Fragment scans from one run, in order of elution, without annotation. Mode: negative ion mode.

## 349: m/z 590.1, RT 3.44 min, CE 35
{[207.0, 53] [304.0, 100] [305.0, 14] [448.9, 85] [450.0, 32] [462.8, 11] [497.1, 19] [521.0, 27] [521.8, 20] [522.8, 72] [532.0, 65] [533.0, 17] [542.7, 17] [546.1, 12]}

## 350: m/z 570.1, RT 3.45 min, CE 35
{[207.0, 19] [220.9, 5] [304.1, 14] [325.0, 5] [347.8, 100] [348.9, 28] [349.9, 12] [500.3, 6] [500.9, 10] [501.8, 5] [502.8, 9] [510.9, 5] [524.6, 6]}

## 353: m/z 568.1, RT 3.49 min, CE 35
{[207.0, 29] [304.1, 15] [347.9, 100] [499.0, 4] [499.7, 7] [500.6, 10] [522.8, 5]}

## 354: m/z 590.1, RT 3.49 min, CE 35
{[207.0, 47] [304.1, 52] [305.1, 13] [349.1, 11] [448.9, 56] [452.5, 11] [462.9, 16] [496.9, 12] [497.9, 10] [522.9, 100] [531.3, 10] [532.1, 57] [533.2, 11] [542.6, 14]}

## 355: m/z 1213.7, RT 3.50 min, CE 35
{[462.8, 15] [466.2, 50] [669.5, 26] [712.1, 21] [1059.0, 57] [1119.6, 23] [1121.1, 16] [1141.3, 19] [1153.2, 16] [1161.6, 15] [1189.1, 100] [1190.2, 16] [1190.9, 24] [1195.4, 25]}

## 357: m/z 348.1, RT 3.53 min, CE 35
{[206.9, 97] [290.8, 31] [304.0, 100] [305.0, 5]}

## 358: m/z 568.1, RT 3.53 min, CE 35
{[206.9, 21] [304.1, 14] [347.9, 100]}

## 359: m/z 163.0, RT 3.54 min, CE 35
{[94.9, 1] [116.9, 4] [119.0, 28] [124.9, 20] [127.0, 30] [131.2, 2] [135.0, 4] [145.0, 2] [145.9, 3] [162.8, 100]}

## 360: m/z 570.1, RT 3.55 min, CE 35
{[207.1, 18] [218.8, 5] [304.1, 15] [305.1, 4] [306.0, 5] [347.8, 100] [348.9, 32] [349.9, 11] [416.7, 8] [432.8, 5] [500.7, 11] [502.6, 6] [510.8, 7] [523.1, 15]}

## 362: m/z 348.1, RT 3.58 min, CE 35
{[207.0, 95] [279.0, 4] [291.0, 33] [304.0, 100]}

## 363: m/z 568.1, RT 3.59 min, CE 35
{[207.0, 20] [304.0, 20] [347.8, 100] [498.5, 7] [500.9, 6]}

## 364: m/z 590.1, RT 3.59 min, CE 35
{[207.0, 52] [304.3, 72] [418.9, 7] [448.9, 100] [449.9, 24] [496.8, 39] [520.7, 33] [522.7, 96] [532.0, 51] [532.8, 24] [542.8, 15] [543.8, 19] [545.0, 10] [546.0, 13]}

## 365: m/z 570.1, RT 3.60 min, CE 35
{[207.0, 30] [220.9, 5] [304.0, 18] [304.8, 8] [347.8, 100] [348.8, 42] [349.9, 6] [416.9, 4] [433.7, 5] [500.4, 11] [502.6, 15] [510.8, 5] [522.7, 11] [524.6, 10]}

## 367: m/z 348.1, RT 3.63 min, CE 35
{[207.0, 89] [291.0, 33] [304.1, 100] [305.2, 6]}

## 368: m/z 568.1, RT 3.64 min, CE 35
{[207.0, 24] [304.1, 12] [347.8, 100] [500.8, 7] [508.9, 5] [520.8, 5] [521.8, 4]}

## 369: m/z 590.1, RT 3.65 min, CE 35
{[207.0, 80] [304.0, 91] [305.1, 10] [353.8, 13] [448.9, 92] [449.8, 23] [452.9, 12] [496.7, 15] [520.6, 34] [521.7, 29] [522.8, 100] [532.0, 61] [532.9, 22] [542.5, 20]}

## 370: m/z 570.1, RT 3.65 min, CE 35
{[207.1, 20] [208.0, 5] [304.1, 18] [347.8, 100] [349.0, 22] [500.9, 6] [501.8, 5] [502.8, 7] [522.9, 7] [523.8, 5] [524.7, 12] [551.1, 5]}

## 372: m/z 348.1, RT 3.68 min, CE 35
{[206.9, 100] [208.1, 5] [290.8, 33] [304.0, 92] [305.0, 6]}

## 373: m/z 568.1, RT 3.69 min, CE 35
{[207.1, 25] [304.1, 19] [347.3, 12] [347.9, 100] [349.0, 4] [500.6, 7] [520.5, 6] [521.5, 5]}

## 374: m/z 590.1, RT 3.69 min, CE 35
{[207.0, 70] [304.0, 100] [449.0, 77] [462.7, 10] [496.8, 12] [520.5, 26] [521.7, 19] [522.7, 85] [532.0, 41] [533.0, 13] [541.7, 8] [542.8, 25] [543.9, 16] [544.8, 8]}

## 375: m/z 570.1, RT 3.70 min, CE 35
{[207.0, 20] [304.1, 14] [305.3, 7] [347.8, 100] [348.9, 30] [350.0, 5] [500.9, 7] [501.8, 7] [502.9, 12] [522.6, 5]}

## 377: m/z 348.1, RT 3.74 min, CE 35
{[206.9, 99] [290.8, 34] [304.0, 100] [305.1, 6]}

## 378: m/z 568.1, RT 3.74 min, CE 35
{[206.9, 29] [218.9, 8] [304.1, 19] [324.6, 5] [347.8, 100] [348.8, 4] [483.5, 7] [500.1, 6] [500.8, 7] [521.8, 6]}

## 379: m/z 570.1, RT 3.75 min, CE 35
{[207.0, 25] [207.9, 6] [304.1, 13] [347.9, 100] [348.9, 43] [349.9, 6] [500.7, 16] [502.0, 7] [502.9, 13] [522.8, 10] [523.8, 8]}

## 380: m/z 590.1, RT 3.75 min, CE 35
{[207.0, 72] [304.0, 100] [305.1, 18] [448.9, 54] [450.0, 13] [454.1, 7] [496.8, 11] [520.5, 18] [521.6, 9] [522.6, 90] [531.9, 54] [533.0, 21] [543.0, 15] [544.9, 26]}

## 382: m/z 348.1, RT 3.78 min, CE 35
{[207.0, 100] [290.9, 32] [304.0, 99] [305.0, 7]}

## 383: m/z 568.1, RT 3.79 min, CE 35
{[207.0, 25] [304.2, 21] [347.3, 6] [347.9, 100] [432.8, 9] [498.9, 4] [500.6, 19] [508.8, 4] [521.0, 6] [521.9, 9]}

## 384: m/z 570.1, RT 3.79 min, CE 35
{[207.0, 16] [304.1, 22] [347.8, 100] [348.9, 25] [349.8, 12] [432.9, 12] [484.7, 4] [500.8, 7] [502.9, 4] [523.8, 6]}

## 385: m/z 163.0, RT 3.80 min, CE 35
{[94.0, 1] [94.9, 3] [103.8, 1] [119.0, 11] [125.0, 17] [125.8, 5] [126.9, 19] [128.0, 4] [132.0, 1] [132.8, 1] [134.9, 2] [136.0, 4] [137.1, 1] [162.8, 100]}

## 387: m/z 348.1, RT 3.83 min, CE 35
{[207.0, 92] [208.1, 4] [278.9, 5] [290.8, 38] [304.0, 100] [305.0, 7]}

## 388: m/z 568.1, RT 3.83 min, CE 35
{[207.1, 26] [304.1, 16] [347.9, 100] [348.8, 4] [432.8, 6] [498.9, 7] [500.6, 4] [521.4, 5]}

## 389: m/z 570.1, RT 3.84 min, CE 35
{[206.9, 20] [208.6, 9] [304.1, 25] [327.2, 4] [347.9, 100] [348.9, 42] [349.9, 13] [434.2, 6] [500.7, 7] [502.7, 5] [523.1, 8]}

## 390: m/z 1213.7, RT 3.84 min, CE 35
{[464.9, 48] [597.8, 42] [901.4, 26] [941.4, 100] [1042.3, 27] [1092.3, 25] [1118.6, 25] [1119.6, 20] [1124.2, 23] [1164.9, 65] [1166.3, 36] [1167.0, 44] [1171.4, 41] [1177.4, 39]}

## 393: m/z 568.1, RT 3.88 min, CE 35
{[206.9, 17] [303.9, 7] [347.8, 100] [499.9, 4] [508.9, 4]}

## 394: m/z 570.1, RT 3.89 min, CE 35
{[207.1, 17] [207.9, 6] [304.2, 11] [347.8, 100] [348.8, 33] [349.8, 11] [432.9, 10] [500.8, 6] [502.9, 11] [510.8, 5] [522.8, 8] [523.6, 6]}

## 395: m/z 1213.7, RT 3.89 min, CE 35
{[891.9, 29] [1030.9, 54] [1073.5, 42] [1075.9, 29] [1090.9, 73] [1101.0, 46] [1133.9, 58] [1165.4, 46] [1167.0, 48] [1167.6, 79] [1168.4, 42] [1179.3, 89] [1189.2, 82] [1192.0, 100]}

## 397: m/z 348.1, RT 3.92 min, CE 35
{[207.0, 88] [208.1, 4] [290.9, 32] [304.0, 100] [305.2, 5]}

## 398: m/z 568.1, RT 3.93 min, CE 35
{[207.1, 13] [304.0, 25] [347.9, 100] [500.6, 7]}

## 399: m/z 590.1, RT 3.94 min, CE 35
{[206.9, 80] [304.0, 75] [305.0, 9] [448.9, 84] [449.9, 19] [452.4, 12] [454.0, 8] [463.0, 14] [520.5, 23] [522.8, 100] [531.9, 79] [542.6, 13] [543.6, 14] [545.7, 13]}

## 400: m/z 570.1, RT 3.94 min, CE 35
{[207.0, 21] [207.9, 8] [304.0, 13] [305.0, 7] [347.8, 100] [348.7, 25] [349.7, 7] [433.8, 5] [486.5, 4] [500.7, 8] [501.9, 6] [502.9, 4] [522.8, 6]}

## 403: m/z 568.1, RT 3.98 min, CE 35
{[207.1, 21] [304.1, 17] [347.9, 100] [348.8, 5] [498.6, 4] [500.3, 7] [521.8, 4]}

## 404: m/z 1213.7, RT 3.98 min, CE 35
{[402.6, 24] [710.3, 66] [711.4, 62] [859.0, 25] [872.1, 25] [914.2, 31] [940.7, 23] [1023.1, 33] [1119.8, 25] [1135.1, 36] [1146.5, 49] [1166.1, 100] [1167.5, 25] [1182.0, 23]}

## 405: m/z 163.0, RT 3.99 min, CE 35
{[92.9, 1] [95.0, 1] [109.1, 1] [110.0, 1] [118.9, 7] [124.9, 15] [126.2, 2] [126.9, 18] [127.7, 1] [144.0, 1] [162.9, 100]}

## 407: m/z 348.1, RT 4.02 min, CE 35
{[206.9, 100] [278.9, 4] [290.9, 33] [304.0, 100] [305.1, 5]}

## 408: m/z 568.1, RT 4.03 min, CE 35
{[207.0, 15] [219.1, 4] [304.1, 13] [347.8, 100] [498.8, 8] [499.8, 5] [500.9, 4] [521.4, 5]}

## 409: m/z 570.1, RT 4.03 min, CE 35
{[207.0, 15] [304.2, 12] [305.1, 7] [347.8, 100] [348.9, 33] [350.0, 8] [500.6, 4] [501.2, 4] [502.7, 6] [522.8, 6] [524.5, 6]}

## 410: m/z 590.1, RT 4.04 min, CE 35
{[207.0, 56] [304.2, 61] [305.1, 11] [448.9, 77] [449.9, 31] [463.3, 15] [520.6, 30] [522.8, 100] [531.9, 61] [532.9, 23] [542.0, 12] [542.8, 19] [543.6, 14] [544.7, 19]}

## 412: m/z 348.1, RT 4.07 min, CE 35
{[207.0, 100] [290.8, 34] [304.0, 96] [305.0, 5]}

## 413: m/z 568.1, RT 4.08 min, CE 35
{[207.0, 22] [219.0, 4] [304.0, 17] [347.9, 100] [432.8, 5] [498.8, 10] [500.8, 6] [521.7, 5]}

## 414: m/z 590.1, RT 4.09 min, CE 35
{[207.0, 57] [304.1, 72] [305.1, 16] [370.1, 11] [448.9, 84] [449.9, 19] [452.8, 17] [497.2, 17] [520.8, 16] [521.9, 17] [522.7, 100] [531.9, 80] [542.9, 21] [545.1, 13]}

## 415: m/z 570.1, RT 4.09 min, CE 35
{[207.0, 33] [220.8, 6] [304.2, 21] [347.8, 100] [348.9, 35] [349.7, 9] [432.5, 4] [500.6, 7] [501.8, 6] [502.8, 12] [522.8, 5] [523.7, 12] [524.8, 7]}

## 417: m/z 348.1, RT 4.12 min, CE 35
{[207.0, 100] [208.1, 4] [279.0, 4] [290.9, 32] [304.0, 92] [305.0, 6]}

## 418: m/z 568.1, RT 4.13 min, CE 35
{[207.0, 17] [218.8, 5] [304.2, 9] [347.9, 100] [508.8, 5] [521.8, 5]}

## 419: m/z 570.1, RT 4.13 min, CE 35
{[207.1, 22] [208.0, 6] [304.0, 11] [305.0, 5] [347.9, 100] [348.9, 32] [350.0, 11] [432.7, 5] [500.7, 14] [502.0, 4] [502.7, 13] [522.8, 7]}

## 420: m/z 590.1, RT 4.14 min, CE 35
{[207.1, 70] [304.1, 94] [448.9, 100] [450.1, 11] [498.0, 12] [520.7, 14] [522.2, 33] [522.9, 78] [532.0, 41] [532.9, 21] [541.7, 13] [544.8, 15] [545.9, 12] [570.6, 12]}

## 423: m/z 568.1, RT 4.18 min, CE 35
{[207.0, 10] [304.1, 21] [347.8, 100] [348.8, 7] [521.8, 8] [522.9, 5]}

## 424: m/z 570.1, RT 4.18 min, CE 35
{[207.1, 14] [208.4, 5] [220.8, 4] [304.0, 12] [305.1, 4] [347.8, 100] [348.9, 23] [432.7, 5] [500.4, 7] [502.8, 7] [510.5, 6] [523.8, 4]}

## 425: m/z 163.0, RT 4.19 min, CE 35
{[95.1, 3] [97.0, 3] [117.8, 3] [118.9, 6] [121.1, 2] [125.0, 31] [125.9, 8] [127.0, 35] [127.9, 6] [129.8, 2] [163.0, 100]}

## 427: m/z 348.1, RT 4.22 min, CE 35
{[207.0, 94] [208.1, 4] [290.9, 32] [304.0, 100] [305.1, 5]}

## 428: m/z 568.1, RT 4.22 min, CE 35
{[207.0, 23] [219.0, 7] [304.1, 17] [347.9, 100] [500.8, 5]}

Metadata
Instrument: Thermo Scientific LTQ FT
